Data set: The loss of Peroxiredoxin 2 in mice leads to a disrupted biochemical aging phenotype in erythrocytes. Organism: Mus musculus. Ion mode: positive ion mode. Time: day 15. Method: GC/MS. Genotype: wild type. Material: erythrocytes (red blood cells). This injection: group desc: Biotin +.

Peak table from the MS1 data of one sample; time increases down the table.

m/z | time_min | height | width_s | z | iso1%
59.1 | 15.39 | 9.6e4 | 3 | - | -
356.2 | 15.39 | 8.7e4 | 2 | - | -
95.1 | 15.39 | 6.8e4 | 2 | - | -
279.0 | 15.39 | 6.4e4 | 2 | - | -
204.5 | 15.39 | 6.3e4 | 2 | - | -
210.2 | 15.40 | 7.5e4 | 4 | - | -
197.2 | 15.40 | 6.6e4 | 1 | - | -
190.2 | 15.41 | 7.5e4 | 4 | - | -
194.9 | 15.41 | 6.3e4 | 3 | - | -
97.2 | 15.41 | 6.6e4 | 3 | - | -
265.0 | 15.42 | 1.5e5 | 5 | - | -
146.0 | 15.43 | 1.0e5 | 3 | - | -
251.0 | 15.43 | 9.3e4 | 3 | - | -
266.2 | 15.43 | 7.8e4 | 4 | - | -
89.1 | 15.43 | 7.1e4 | 2 | - | -
279.5 | 15.43 | 8.8e4 | 2 | - | -
344.2 | 15.43 | 6.6e4 | 2 | - | -
284.1 | 15.44 | 8.4e4 | 1 | - | -
264.7 | 15.45 | 9.5e4 | 2 | - | -
280.7 | 15.45 | 3.2e5 | 1 | - | -
325.9 | 15.45 | 8.0e4 | 3 | - | -
248.8 | 15.46 | 7.2e4 | 2 | - | -
267.2 | 15.46 | 2.4e5 | 6 | - | -
430.2 | 15.46 | 1.1e5 | 5 | - | -
340.1 | 15.46 | 8.4e4 | 2 | - | -
354.6 | 15.46 | 7.4e4 | 3 | - | -
148.1 | 15.46 | 1.5e5 | 3 | - | -
401.1 | 15.46 | 8.3e4 | 1 | - | -
195.2 | 15.47 | 6.7e4 | 2 | - | -
72.0 | 15.47 | 1.4e5 | 9 | - | -
96.9 | 15.47 | 7.6e4 | 2 | - | -
205.1 | 15.48 | 2.1e5 | 3 | - | -
415.1 | 15.48 | 1.1e5 | 4 | - | -
68.9 | 15.48 | 6.3e4 | 1 | - | -
163.1 | 15.48 | 7.4e4 | 6 | - | -
253.2 | 15.48 | 6.4e4 | 2 | - | -
220.5 | 15.48 | 6.4e4 | 3 | - | -
179.1 | 15.48 | 7.1e4 | 1 | - | -
325.0 | 15.49 | 1.7e5 | 3 | - | -
295.0 | 15.49 | 9.7e4 | 2 | - | -
429.5 | 15.50 | 1.0e5 | 3 | - | -
149.1 | 15.50 | 9.5e4 | 3 | - | -
339.9 | 15.50 | 7.9e4 | 2 | - | -
210.3 | 15.50 | 6.7e4 | 3 | - | -
146.7 | 15.50 | 1.8e5 | 2 | - | -
96.9 | 15.50 | 7.3e4 | 4 | - | -
223.2 | 15.51 | 9.2e4 | 1 | 1 | 23
189.3 | 15.51 | 8.6e4 | 1 | - | -
219.2 | 15.51 | 6.9e4 | 4 | - | -
203.3 | 15.51 | 7.9e4 | 1 | - | -
194.2 | 15.51 | 6.4e4 | 2 | - | -
355.0 | 15.52 | 1.2e5 | 2 | - | -
162.8 | 15.52 | 8.0e4 | 3 | - | -
326.1 | 15.53 | 1.2e5 | 6 | - | -
131.2 | 15.53 | 8.7e4 | 3 | - | -
125.2 | 15.54 | 7.3e4 | 2 | - | -
253.3 | 15.54 | 6.9e4 | 1 | - | -
284.2 | 15.54 | 7.7e4 | 1 | - | -
119.1 | 15.55 | 1.3e5 | 1 | - | -
149.1 | 15.56 | 8.1e4 | 2 | - | -
204.1 | 15.56 | 7.9e4 | 3 | - | -
340.2 | 15.56 | 6.8e4 | 1 | - | -
205.3 | 15.56 | 1.4e5 | 4 | - | -
249.1 | 15.56 | 1.1e5 | 1 | - | -
176.6 | 15.56 | 8.1e4 | 4 | - | -
253.2 | 15.56 | 8.1e4 | 2 | - | -
328.1 | 15.56 | 8.0e4 | 2 | - | -
401.2 | 15.56 | 1.0e5 | 2 | - | -
89.2 | 15.56 | 7.0e4 | 2 | - | -
356.2 | 15.57 | 6.8e4 | 3 | - | -
146.0 | 15.58 | 6.5e4 | 6 | - | -
69.1 | 15.58 | 6.6e4 | 1 | - | -
429.2 | 15.58 | 1.8e5 | 10 | - | -
503.1 | 15.58 | 7.0e4 | 1 | 1 | 49
354.9 | 15.59 | 1.3e5 | 2 | - | -
328.0 | 15.59 | 1.2e5 | 1 | - | -
117.0 | 15.59 | 8.2e4 | 1 | - | -
87.2 | 15.59 | 6.5e4 | 2 | - | -
129.2 | 15.59 | 6.3e4 | 2 | - | -
190.3 | 15.59 | 8.5e4 | 3 | - | -
203.9 | 15.60 | 1.0e5 | 1 | - | -
55.1 | 15.60 | 7.0e4 | 1 | - | -
190.7 | 15.61 | 1.4e5 | 2 | - | -
135.1 | 15.61 | 9.7e4 | 5 | - | -
146.6 | 15.61 | 2.9e5 | 1 | - | -
415.1 | 15.61 | 1.2e5 | 6 | - | -
97.2 | 15.61 | 7.9e4 | 1 | - | -
237.0 | 15.61 | 6.9e4 | 2 | - | -
280.5 | 15.62 | 2.2e5 | 4 | - | -
91.1 | 15.62 | 7.3e4 | 1 | - | -
131.4 | 15.62 | 7.1e4 | 1 | - | -
71.1 | 15.62 | 6.4e4 | 4 | - | -
205.9 | 15.63 | 2.2e5 | 3 | - | -
249.1 | 15.63 | 1.0e5 | 7 | - | -
250.8 | 15.63 | 7.2e4 | 5 | - | -
220.2 | 15.63 | 8.1e4 | 2 | - | -
428.8 | 15.63 | 7.2e4 | 2 | - | -
204.3 | 15.63 | 8.6e4 | 7 | - | -
430.1 | 15.63 | 7.7e4 | 9 | - | -
223.1 | 15.63 | 7.6e4 | 3 | - | -
132.7 | 15.64 | 1.3e5 | 3 | - | -
431.1 | 15.65 | 1.2e5 | 5 | - | -
88.8 | 15.65 | 9.5e4 | 2 | - | -
279.3 | 15.65 | 7.7e4 | 5 | - | -
132.3 | 15.65 | 6.5e4 | 5 | - | -
190.3 | 15.66 | 8.3e4 | 2 | - | -
118.1 | 15.66 | 6.3e4 | 2 | - | -
253.1 | 15.66 | 1.3e5 | 2 | - | -
203.3 | 15.66 | 6.5e4 | 4 | - | -
340.3 | 15.67 | 8.9e4 | 3 | - | -
357.2 | 15.67 | 8.4e4 | 1 | 1 | 23
284.2 | 15.67 | 6.6e4 | 3 | - | -
95.4 | 15.67 | 9.9e4 | 1 | - | -
401.1 | 15.67 | 7.2e4 | 2 | - | -
355.0 | 15.68 | 1.4e5 | 4 | - | -
55.1 | 15.68 | 7.3e4 | 2 | - | -
219.3 | 15.68 | 6.7e4 | 2 | - | -
428.5 | 15.69 | 7.1e4 | 2 | - | -
103.0 | 15.69 | 6.7e4 | 4 | - | -
354.5 | 15.70 | 9.6e4 | 1 | - | -
77.2 | 15.70 | 8.0e4 | 2 | - | -
96.8 | 15.70 | 7.9e4 | 9 | - | -
190.2 | 15.70 | 8.1e4 | 1 | - | -
220.6 | 15.71 | 6.6e4 | 1 | - | -
195.1 | 15.71 | 7.2e4 | 2 | - | -
356.1 | 15.72 | 1.0e5 | 1 | - | -
192.1 | 15.73 | 1.2e5 | 2 | - | -
149.2 | 15.73 | 1.1e5 | 1 | - | -
430.0 | 15.73 | 8.7e4 | 1 | - | -
118.6 | 15.74 | 8.7e4 | 3 | - | -
340.6 | 15.74 | 7.7e4 | 1 | - | -
299.0 | 15.74 | 6.4e4 | 2 | - | -
357.3 | 15.74 | 6.4e4 | 5 | 1 | 26
76.9 | 15.74 | 6.6e4 | 2 | - | -
220.4 | 15.74 | 6.4e4 | 1 | - | -
190.6 | 15.74 | 1.6e5 | 1 | - | -
324.4 | 15.75 | 7.6e4 | 1 | - | -
210.3 | 15.75 | 7.0e4 | 4 | - | -
355.2 | 15.76 | 2.3e5 | 3 | - | -
219.1 | 15.76 | 7.6e4 | 4 | - | -
179.1 | 15.76 | 7.3e4 | 2 | - | -
59.1 | 15.76 | 9.0e4 | 8 | - | -
134.6 | 15.76 | 8.7e4 | 3 | - | -
429.1 | 15.77 | 1.8e5 | 7 | - | -
414.8 | 15.77 | 6.3e4 | 1 | - | -
206.0 | 15.77 | 2.2e5 | 3 | - | -
190.1 | 15.77 | 7.7e4 | 2 | - | -
203.8 | 15.77 | 6.5e4 | 3 | - | -
221.2 | 15.77 | 1.8e5 | 6 | - | -
72.1 | 15.78 | 1.3e5 | 3 | - | -
356.1 | 15.78 | 1.0e5 | 3 | - | -
103.2 | 15.79 | 6.8e4 | 1 | - | -
132.5 | 15.79 | 8.1e4 | 2 | - | -
131.0 | 15.79 | 7.3e4 | 2 | - | -
328.1 | 15.79 | 7.0e4 | 3 | - | -
285.1 | 15.79 | 6.8e4 | 2 | - | -
264.6 | 15.80 | 8.8e4 | 2 | - | -
251.0 | 15.80 | 8.6e4 | 2 | - | -
313.2 | 15.80 | 7.5e4 | 1 | - | -
266.3 | 15.80 | 1.3e5 | 1 | - | -
415.1 | 15.80 | 1.2e5 | 2 | - | -
339.2 | 15.81 | 6.8e4 | 1 | - | -
95.2 | 15.81 | 6.8e4 | 3 | - | -
132.3 | 15.82 | 8.6e4 | 3 | - | -
163.0 | 15.82 | 7.2e4 | 8 | - | -
181.1 | 15.82 | 6.6e4 | 2 | - | -
220.2 | 15.82 | 6.9e4 | 4 | - | -
96.0 | 15.83 | 2.5e5 | 5 | - | -
399.1 | 15.83 | 9.8e4 | 2 | - | -
268.9 | 15.83 | 6.6e4 | 2 | 1 | 23
220.7 | 15.83 | 8.3e4 | 4 | - | -
204.2 | 15.84 | 8.3e4 | 2 | - | -
279.5 | 15.84 | 6.8e4 | 4 | - | -
118.6 | 15.84 | 6.3e4 | 1 | - | -
190.6 | 15.84 | 1.2e5 | 2 | - | -
250.6 | 15.84 | 8.7e4 | 2 | - | -
280.5 | 15.85 | 1.7e5 | 3 | - | -
71.2 | 15.85 | 6.7e4 | 5 | - | -
430.1 | 15.85 | 8.3e4 | 3 | - | -
324.7 | 15.86 | 1.2e5 | 2 | - | -
164.9 | 15.86 | 7.1e4 | 1 | - | -
205.3 | 15.86 | 1.5e5 | 4 | - | -
163.2 | 15.86 | 6.6e4 | 1 | - | -
146.0 | 15.86 | 6.4e4 | 1 | - | -
428.8 | 15.87 | 1.2e5 | 2 | - | -
210.1 | 15.87 | 9.6e4 | 1 | - | -
77.1 | 15.87 | 7.4e4 | 4 | - | -
339.0 | 15.87 | 7.1e4 | 2 | - | -
118.2 | 15.87 | 6.4e4 | 2 | - | -
203.3 | 15.87 | 6.6e4 | 2 | - | -
250.1 | 15.88 | 7.7e4 | 2 | - | -
145.4 | 15.88 | 7.0e4 | 4 | - | -
280.2 | 15.89 | 1.1e5 | 2 | - | -
194.1 | 15.89 | 8.4e4 | 2 | - | -
190.2 | 15.89 | 6.5e4 | 3 | - | -
222.3 | 15.89 | 7.8e4 | 1 | - | -
269.0 | 15.89 | 7.7e4 | 2 | - | -
131.1 | 15.89 | 6.3e4 | 11 | - | -
146.6 | 15.89 | 1.4e5 | 1 | - | -
253.1 | 15.89 | 9.5e4 | 2 | - | -
503.3 | 15.89 | 6.7e4 | 1 | - | -
97.2 | 15.89 | 6.5e4 | 1 | - | -
311.2 | 15.90 | 3.0e5 | 3 | 1 | 30
190.7 | 15.90 | 2.4e5 | 2 | - | -
134.1 | 15.90 | 7.3e4 | 3 | - | -
328.1 | 15.90 | 8.6e4 | 3 | - | -
129.2 | 15.90 | 6.8e4 | 2 | - | -
179.0 | 15.90 | 6.8e4 | 2 | - | -
295.0 | 15.90 | 6.4e4 | 2 | - | -
280.6 | 15.91 | 2.2e5 | 3 | - | -
310.8 | 15.91 | 9.9e4 | 1 | - | -
129.0 | 15.91 | 8.6e4 | 3 | - | -
96.8 | 15.91 | 6.9e4 | 5 | - | -
284.2 | 15.91 | 6.6e4 | 3 | - | -
135.1 | 15.92 | 1.2e5 | 12 | - | -
326.1 | 15.92 | 9.8e4 | 4 | - | -
415.1 | 15.93 | 9.5e4 | 1 | - | -
239.2 | 15.93 | 7.7e4 | 1 | - | -
119.0 | 15.94 | 9.4e4 | 2 | - | -
294.9 | 15.94 | 6.6e4 | 1 | - | -
311.6 | 15.94 | 8.9e4 | 2 | - | -
356.1 | 15.94 | 8.7e4 | 5 | - | -
95.1 | 15.94 | 7.2e4 | 3 | - | -
210.3 | 15.94 | 7.7e4 | 4 | - | -
278.9 | 15.95 | 6.6e4 | 3 | - | -
120.9 | 15.95 | 8.6e4 | 2 | - | -
401.2 | 15.95 | 8.4e4 | 2 | - | -
103.0 | 15.95 | 7.4e4 | 4 | - | -
129.1 | 15.95 | 6.7e4 | 2 | - | -
253.1 | 15.96 | 7.6e4 | 3 | - | -
134.7 | 15.96 | 7.5e4 | 5 | - | -
205.6 | 15.96 | 1.4e5 | 5 | - | -
295.2 | 15.96 | 7.1e4 | 1 | - | -
195.1 | 15.96 | 6.9e4 | 3 | - | -
116.7 | 15.96 | 6.8e4 | 4 | - | -
269.1 | 15.96 | 6.4e4 | 2 | - | -
399.1 | 15.96 | 7.6e4 | 3 | - | -
266.6 | 15.97 | 9.3e4 | 3 | - | -
72.3 | 15.97 | 1.9e5 | 3 | - | -
264.8 | 15.98 | 1.1e5 | 3 | - | -
340.1 | 15.98 | 1.1e5 | 2 | - | -
206.1 | 15.98 | 2.4e5 | 7 | - | -
146.2 | 15.98 | 1.1e5 | 9 | - | -
279.7 | 15.98 | 9.0e4 | 3 | - | -
197.4 | 15.98 | 6.5e4 | 3 | - | -
69.1 | 15.99 | 8.8e4 | 1 | - | -
298.4 | 15.99 | 7.7e4 | 1 | - | -
431.2 | 15.99 | 6.5e4 | 1 | - | -
297.8 | 15.99 | 6.5e4 | 2 | - | -
221.2 | 15.99 | 1.6e5 | 6 | - | -
132.1 | 15.99 | 6.4e4 | 2 | - | -
222.1 | 16.00 | 8.0e4 | 1 | - | -
356.2 | 16.00 | 1.0e5 | 1 | - | -
266.2 | 16.00 | 9.2e4 | 3 | - | -
146.7 | 16.01 | 3.0e5 | 1 | - | -
193.3 | 16.01 | 2.6e5 | 1 | - | -
219.2 | 16.01 | 7.3e4 | 5 | - | -
249.4 | 16.01 | 7.3e4 | 2 | - | -
77.0 | 16.01 | 7.2e4 | 6 | - | -
177.1 | 16.01 | 1.4e5 | 2 | - | -
328.0 | 16.01 | 7.5e4 | 2 | - | -
205.1 | 16.02 | 1.6e5 | 10 | - | -
415.1 | 16.02 | 1.0e5 | 4 | - | -
220.8 | 16.02 | 1.0e5 | 2 | - | -
95.2 | 16.02 | 9.9e4 | 2 | - | -
179.2 | 16.02 | 7.5e4 | 3 | - | -
416.9 | 16.02 | 7.4e4 | 1 | 1 | 20
130.8 | 16.02 | 7.2e4 | 1 | - | -
280.2 | 16.03 | 2.0e5 | 3 | - | -
339.8 | 16.03 | 7.0e4 | 2 | - | -
194.0 | 16.03 | 8.0e4 | 1 | - | -
131.2 | 16.04 | 7.8e4 | 5 | - | -
88.8 | 16.04 | 7.5e4 | 3 | - | -
340.7 | 16.04 | 1.6e5 | 2 | - | -
401.1 | 16.06 | 8.9e4 | 6 | - | -
190.4 | 16.06 | 1.6e5 | 1 | - | -
197.1 | 16.06 | 7.6e4 | 3 | - | -
130.7 | 16.06 | 7.4e4 | 1 | - | -
325.2 | 16.07 | 1.1e5 | 2 | - | -
251.1 | 16.08 | 1.1e5 | 4 | - | -
149.1 | 16.08 | 9.2e4 | 4 | - | -
399.2 | 16.08 | 6.4e4 | 3 | - | -
69.1 | 16.08 | 6.4e4 | 2 | - | -
343.1 | 16.08 | 1.4e5 | 9 | - | -
356.1 | 16.08 | 8.0e4 | 3 | - | -
327.1 | 16.09 | 1.8e5 | 12 | - | -
210.2 | 16.09 | 8.3e4 | 1 | - | -
134.1 | 16.09 | 6.9e4 | 5 | - | -
283.1 | 16.10 | 2.1e5 | 7 | - | -
248.7 | 16.10 | 6.7e4 | 2 | - | -
355.2 | 16.10 | 2.1e5 | 7 | - | -
132.6 | 16.11 | 1.1e5 | 1 | - | -
279.1 | 16.11 | 9.8e4 | 1 | - | -
221.1 | 16.11 | 1.9e5 | 4 | - | -
253.0 | 16.11 | 7.0e4 | 3 | - | -
279.7 | 16.11 | 9.4e4 | 2 | - | -
284.2 | 16.11 | 7.4e4 | 2 | - | -
87.2 | 16.12 | 6.5e4 | 3 | - | -
135.1 | 16.12 | 9.6e4 | 1 | - | -
415.1 | 16.13 | 1.2e5 | 1 | - | -
132.3 | 16.13 | 7.3e4 | 1 | - | -
205.6 | 16.14 | 2.0e5 | 7 | - | -
250.0 | 16.14 | 6.5e4 | 3 | - | -
119.1 | 16.15 | 8.7e4 | 3 | - | -
354.6 | 16.16 | 1.0e5 | 1 | - | -
428.8 | 16.16 | 8.9e4 | 1 | - | -
357.3 | 16.16 | 7.8e4 | 1 | 1 | 29
220.4 | 16.16 | 7.2e4 | 1 | - | -
205.1 | 16.17 | 1.6e5 | 5 | - | -
132.7 | 16.17 | 1.2e5 | 1 | - | -
268.1 | 16.18 | 8.0e4 | 4 | - | -
145.9 | 16.18 | 7.3e4 | 3 | - | -
203.4 | 16.18 | 7.0e4 | 1 | - | -
72.1 | 16.18 | 1.7e5 | 2 | - | -
401.0 | 16.18 | 7.3e4 | 3 | - | -
340.3 | 16.18 | 9.8e4 | 3 | - | -
179.1 | 16.19 | 8.9e4 | 1 | - | -
194.2 | 16.19 | 7.6e4 | 1 | - | -
431.2 | 16.19 | 7.5e4 | 2 | 1 | 26
328.1 | 16.20 | 7.8e4 | 8 | - | -
430.7 | 16.20 | 6.8e4 | 2 | - | -
204.6 | 16.20 | 1.1e5 | 2 | - | -
132.2 | 16.20 | 8.3e4 | 2 | - | -
176.6 | 16.20 | 6.5e4 | 3 | - | -
148.9 | 16.20 | 7.7e4 | 3 | - | -
249.3 | 16.21 | 1.1e5 | 1 | - | -
103.0 | 16.21 | 6.3e4 | 2 | - | -
356.1 | 16.22 | 1.1e5 | 3 | - | -
430.2 | 16.22 | 9.1e4 | 5 | - | -
222.1 | 16.22 | 9.1e4 | 1 | - | -
339.0 | 16.22 | 7.5e4 | 1 | - | -
429.1 | 16.22 | 1.8e5 | 5 | - | -
179.0 | 16.22 | 1.0e5 | 2 | - | -
190.4 | 16.23 | 9.7e4 | 6 | - | -
210.2 | 16.23 | 7.8e4 | 1 | - | -
97.0 | 16.23 | 7.3e4 | 3 | - | -
146.5 | 16.23 | 1.7e5 | 2 | - | -
401.4 | 16.23 | 8.5e4 | 1 | - | -
251.2 | 16.23 | 8.3e4 | 6 | - | -
279.3 | 16.23 | 8.0e4 | 2 | - | -
267.1 | 16.24 | 2.3e5 | 3 | - | -
205.3 | 16.24 | 1.5e5 | 5 | - | -
131.2 | 16.24 | 7.4e4 | 3 | - | -
219.2 | 16.24 | 6.5e4 | 2 | - | -
280.2 | 16.24 | 1.2e5 | 4 | - | -
249.0 | 16.24 | 1.1e5 | 6 | - | -
431.1 | 16.24 | 7.7e4 | 2 | - | -
223.3 | 16.24 | 7.2e4 | 3 | - | -
339.5 | 16.25 | 7.2e4 | 2 | - | -
325.5 | 16.25 | 7.8e4 | 3 | - | -
323.3 | 16.25 | 7.0e4 | 1 | - | -
324.4 | 16.25 | 6.7e4 | 4 | - | -
326.1 | 16.26 | 9.3e4 | 7 | - | -
415.9 | 16.26 | 6.3e4 | 2 | - | -
220.9 | 16.26 | 1.2e5 | 3 | - | -
415.2 | 16.27 | 7.5e4 | 5 | - | -
269.2 | 16.27 | 1.0e5 | 1 | 1 | 22
135.2 | 16.28 | 9.6e4 | 2 | - | -
278.8 | 16.28 | 9.5e4 | 1 | - | -
210.2 | 16.28 | 8.7e4 | 1 | - | -
71.0 | 16.28 | 6.4e4 | 3 | - | -
328.0 | 16.28 | 7.3e4 | 2 | - | -
163.2 | 16.28 | 7.0e4 | 4 | - | -
264.7 | 16.28 | 1.1e5 | 1 | - | -
103.0 | 16.28 | 7.3e4 | 3 | - | -
145.2 | 16.28 | 6.6e4 | 1 | - | -
135.1 | 16.29 | 1.3e5 | 3 | - | -
197.3 | 16.29 | 9.0e4 | 3 | - | -
146.0 | 16.29 | 7.4e4 | 2 | - | -
131.2 | 16.29 | 7.0e4 | 2 | - | -
325.0 | 16.30 | 1.8e5 | 7 | - | -
220.6 | 16.30 | 8.0e4 | 3 | - | -
194.2 | 16.30 | 8.8e4 | 1 | - | -
266.0 | 16.30 | 6.5e4 | 2 | - | -
205.2 | 16.31 | 1.4e5 | 6 | - | -
280.6 | 16.31 | 3.2e5 | 2 | - | -
96.0 | 16.31 | 2.1e5 | 8 | - | -
223.1 | 16.31 | 6.5e4 | 2 | - | -
132.3 | 16.32 | 1.0e5 | 4 | - | -
253.0 | 16.33 | 9.4e4 | 2 | - | -
269.1 | 16.33 | 8.2e4 | 4 | - | -
131.2 | 16.33 | 7.9e4 | 1 | - | -
285.0 | 16.33 | 6.9e4 | 1 | - | -
177.1 | 16.33 | 1.3e5 | 3 | - | -
146.3 | 16.33 | 1.3e5 | 3 | - | -
326.2 | 16.33 | 8.6e4 | 2 | - | -
415.0 | 16.34 | 1.1e5 | 2 | - | -
202.9 | 16.34 | 7.9e4 | 3 | - | -
165.2 | 16.34 | 7.3e4 | 2 | - | -
417.2 | 16.35 | 7.5e4 | 2 | 1 | 36
295.3 | 16.35 | 7.1e4 | 3 | - | -
279.6 | 16.35 | 8.6e4 | 7 | - | -
431.1 | 16.35 | 7.3e4 | 4 | - | -
194.4 | 16.35 | 7.4e4 | 2 | - | -
354.3 | 16.35 | 6.6e4 | 1 | - | -
204.7 | 16.36 | 1.5e5 | 5 | - | -
340.4 | 16.36 | 1.1e5 | 2 | - | -
268.1 | 16.36 | 7.6e4 | 2 | - | -
132.3 | 16.36 | 6.9e4 | 3 | - | -
72.3 | 16.36 | 2.6e5 | 1 | - | -
